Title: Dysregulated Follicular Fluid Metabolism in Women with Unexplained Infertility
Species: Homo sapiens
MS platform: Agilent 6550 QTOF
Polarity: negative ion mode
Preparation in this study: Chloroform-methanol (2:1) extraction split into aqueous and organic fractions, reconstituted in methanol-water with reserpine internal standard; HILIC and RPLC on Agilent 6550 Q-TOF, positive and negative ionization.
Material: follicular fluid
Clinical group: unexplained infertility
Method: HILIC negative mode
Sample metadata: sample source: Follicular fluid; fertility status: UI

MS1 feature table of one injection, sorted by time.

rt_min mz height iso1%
5.18 777.0293 1.9e3 -
5.18 873.0431 1.9e3 88
5.18 771.0258 1.9e3 -
5.18 889.0430 1.8e3 83
5.22 847.0342 2.0e3 -
5.22 895.0448 1.9e3 -
5.22 751.0275 1.8e3 -
5.22 743.0255 1.8e3 -
5.26 500.2733 7.6e3 -
5.26 524.2730 4.8e3 -
5.26 538.9541 3.5e3 -
5.26 703.0238 1.9e3 -
5.27 478.2890 8.4e3 26
5.27 438.9623 4.4e3 -
5.27 813.0379 2.0e3 -
5.27 825.0325 1.8e3 -
5.27 819.0375 1.8e3 -
5.29 452.2739 1.5e4 22
5.29 476.2733 1.1e4 23
5.29 193.8126 2.0e3 -
5.29 727.0236 1.9e3 -
5.29 941.0445 1.8e3 -
5.34 199.8019 1.8e4 -
5.34 201.7989 4.2e3 -
5.34 705.0243 1.8e3 -
5.38 195.8082 3.4e4 -
5.38 685.4762 2.8e3 54
5.42 885.5444 8.1e4 47
5.42 857.5121 1.4e4 49
5.42 883.5283 3.4e3 55
5.42 645.4442 3.2e3 -
5.42 909.5442 3.1e3 71
5.42 671.4594 3.0e3 47
5.46 197.8050 4.3e4 -
5.46 861.5426 2.4e4 45
5.46 160.8393 1.4e4 -
5.46 833.5122 1.2e4 42
5.46 835.5261 7.3e3 44
5.46 485.2192 6.0e3 24
5.46 659.4599 3.7e3 45
5.46 309.1153 3.2e3 -
5.52 162.8363 1.3e4 -
5.52 164.8334 5.2e3 -
5.52 173.0062 4.0e3 -
5.52 111.0065 3.2e3 -
5.52 219.8423 2.2e3 -
5.56 169.0116 4.1e3 -
5.56 238.9768 2.4e3 -
5.56 130.9904 2.2e3 -
5.56 257.8152 1.8e3 -
5.63 427.2831 2.5e3 33
5.65 115.0187 2.2e3 -
5.66 112.9836 6.9e3 -
5.66 455.3141 3.0e3 -
5.66 257.0662 2.0e3 -
5.68 175.0406 4.0e4 -
5.68 117.0535 3.0e3 -
5.71 215.0292 2.8e3 -
5.73 123.8995 2.3e3 -
5.78 187.0393 1.8e3 -
5.82 448.3024 8.1e3 27
5.82 238.9774 2.0e3 -
5.89 288.9725 4.0e3 -
5.89 164.0694 2.6e3 -
5.91 180.9876 2.6e3 -
5.95 388.9675 1.8e3 -
6.00 309.1151 4.4e3 -
6.00 201.7989 3.4e3 -
6.00 130.9904 2.4e3 -
6.02 161.0429 4.7e3 -
6.09 188.9799 2.7e3 -
6.10 397.1677 1.4e4 16
6.10 178.0474 1.9e3 -
6.12 245.0904 1.1e4 -
6.12 412.3025 4.6e3 -
6.12 367.1009 2.2e3 -
6.24 384.2714 1.9e3 -
6.29 168.9798 2.4e3 -
6.29 203.0528 2.2e3 -
6.31 225.0407 2.5e3 -
6.31 263.1026 1.8e3 -
6.37 317.0905 5.9e3 -
6.37 225.0417 3.6e3 -
6.37 390.1238 2.5e3 -
6.37 502.2065 2.4e3 -
6.37 319.0872 2.2e3 -
6.37 265.0891 2.1e3 -
6.37 402.1399 1.9e3 -
6.37 431.1694 1.8e3 -
6.42 215.0296 1.1e4 -
6.42 388.1272 5.2e3 -
6.42 217.0269 4.2e3 -
6.42 399.1097 3.1e3 -
6.42 459.1638 3.0e3 -
6.42 124.9894 2.0e3 -
6.46 173.0063 9.4e3 -
6.46 125.0220 8.3e3 -
6.46 111.0064 8.2e3 7
6.46 295.0634 7.8e3 -
6.46 265.0528 6.2e3 12
